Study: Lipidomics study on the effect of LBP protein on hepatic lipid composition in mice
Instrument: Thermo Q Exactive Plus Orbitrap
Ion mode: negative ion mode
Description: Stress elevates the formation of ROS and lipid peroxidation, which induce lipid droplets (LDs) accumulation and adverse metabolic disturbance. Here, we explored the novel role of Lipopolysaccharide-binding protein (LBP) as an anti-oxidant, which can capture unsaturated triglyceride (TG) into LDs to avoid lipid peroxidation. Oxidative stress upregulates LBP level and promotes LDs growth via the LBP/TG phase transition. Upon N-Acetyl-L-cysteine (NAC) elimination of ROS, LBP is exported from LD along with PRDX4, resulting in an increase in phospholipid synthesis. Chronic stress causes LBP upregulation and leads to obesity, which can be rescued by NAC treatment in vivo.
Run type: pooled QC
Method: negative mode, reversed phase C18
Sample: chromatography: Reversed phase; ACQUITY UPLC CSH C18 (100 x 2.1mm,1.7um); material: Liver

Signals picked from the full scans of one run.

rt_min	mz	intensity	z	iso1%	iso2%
10.94	851.5575	1.8e5	-	-	-
10.94	821.5445	1.6e5	-	-	-
10.94	585.4845	1.2e5	-	-	-
10.94	711.5168	9.7e4	-	-	-
10.94	864.5085	8.6e4	-	-	-
10.94	979.4972	8.6e4	-	-	-
10.94	341.1065	8.0e4	-	-	-
10.97	678.4288	6.6e5	1	30	-
10.97	586.4936	6.6e5	1	44	-
10.97	224.8016	4.5e5	-	-	-
10.97	915.5929	3.3e5	1	67	23
10.97	613.5127	2.3e5	-	-	-
10.97	996.5112	1.8e5	-	-	-
10.97	762.5408	1.1e5	-	-	-
10.99	928.5247	6.5e5	1	55	21
10.99	810.5953	4.4e5	1	59	-
10.99	980.5760	3.3e5	1	57	-
10.99	932.6339	3.1e5	1	58	22
10.99	938.4805	2.6e5	1	45	-
10.99	922.5108	2.0e5	-	-	-
10.99	834.5725	1.5e5	1	61	-
10.99	211.1507	1.4e5	-	-	-
10.99	850.5064	1.3e5	1	64	-
10.99	704.5195	1.1e5	-	-	-
11.01	950.6050	6.9e5	1	59	16
11.01	584.5226	5.9e5	1	37	-
11.01	763.5074	2.8e5	-	-	-
11.01	1018.5933	1.5e5	-	-	-
11.01	1042.5950	1.5e5	-	-	-
11.01	307.0338	1.2e5	-	-	-
11.04	826.5554	6.4e5	1	42	-
11.04	1538.1069	5.5e5	1	95	-
11.04	974.6062	5.2e5	1	62	19
11.04	914.4804	4.7e5	1	42	-
11.04	898.5088	4.5e5	1	60	19
11.04	674.5096	2.9e5	1	57	-
11.04	1560.0874	2.5e5	1	92	-
11.04	826.5087	2.4e5	1	56	59
11.04	852.5124	2.3e5	1	72	-
11.04	966.4957	2.1e5	-	-	-
11.04	982.4682	1.7e5	1	64	-
11.04	882.5349	1.4e5	1	69	-
11.04	1630.1703	1.2e5	-	-	-
11.04	853.5730	1.0e5	-	-	-
11.04	920.4990	9.5e4	-	-	-
11.04	808.5876	8.8e4	-	-	-
11.04	1536.0948	8.7e4	-	-	-
11.04	738.5395	8.1e4	-	-	-
11.06	972.5117	3.4e5	1	50	-
11.06	746.5455	2.6e5	-	-	-
11.06	866.5163	1.9e5	1	65	-
11.06	1581.1554	1.5e5	-	-	-
11.06	207.0645	8.0e4	-	-	-
11.08	924.5892	6.3e5	1	69	-
11.08	1520.0948	3.0e5	1	74	-
11.08	891.5918	2.6e5	1	59	-
11.08	1542.0713	1.0e5	1	113	-
11.08	993.5805	8.0e4	-	-	-
11.10	1159.7129	7.4e5	1	62	25
11.10	880.4965	3.9e5	1	37	-
11.10	1502.0870	3.7e5	-	-	-
11.10	871.6206	2.5e5	-	-	-
11.10	798.5225	2.3e5	1	44	-
11.10	1456.8792	2.0e5	1	81	-
11.10	964.4554	1.8e5	1	60	-
11.10	233.1012	1.3e5	-	-	-
11.10	527.3916	1.0e5	-	-	-
11.10	443.2986	8.1e4	-	-	-
11.10	1528.1042	7.9e4	1	93	-
11.13	916.5250	5.1e5	1	55	-
11.13	896.4684	5.0e5	1	41	-
11.13	1532.0961	3.1e5	1	101	-
11.13	954.5010	2.7e5	-	-	-
11.13	808.5001	2.7e5	1	63	-
11.13	926.4797	2.0e5	-	-	-
11.13	910.5089	1.9e5	-	-	-
11.13	864.5172	1.8e5	1	75	-
11.13	1209.7263	1.8e5	1	80	-
11.13	948.4840	1.7e5	1	64	-
11.13	937.4727	1.4e5	-	-	-
11.13	838.5068	1.3e5	-	-	-
11.13	299.9170	1.3e5	-	-	-
11.13	232.9299	1.2e5	-	-	-
11.13	1550.1008	9.8e4	1	77	-
11.13	1016.4735	8.0e4	-	-	-
11.13	377.0833	7.6e4	-	-	-
11.15	844.5431	6.0e5	1	54	18
11.15	318.7349	4.8e5	-	-	-
11.15	725.5531	2.2e5	-	-	-
11.15	912.5273	1.8e5	-	-	-
11.15	247.8079	1.4e5	-	-	-
11.15	740.6009	1.2e5	-	-	-
11.15	844.6463	1.1e5	-	-	-
11.15	932.5046	9.2e4	-	-	-
11.15	1181.6954	8.0e4	-	-	-
11.17	686.5692	5.5e5	1	50	-
11.17	786.6031	3.2e5	1	40	-
11.17	818.6296	2.6e5	-	-	-
11.17	824.5376	1.8e5	1	43	-
11.17	769.4805	1.5e5	-	-	-
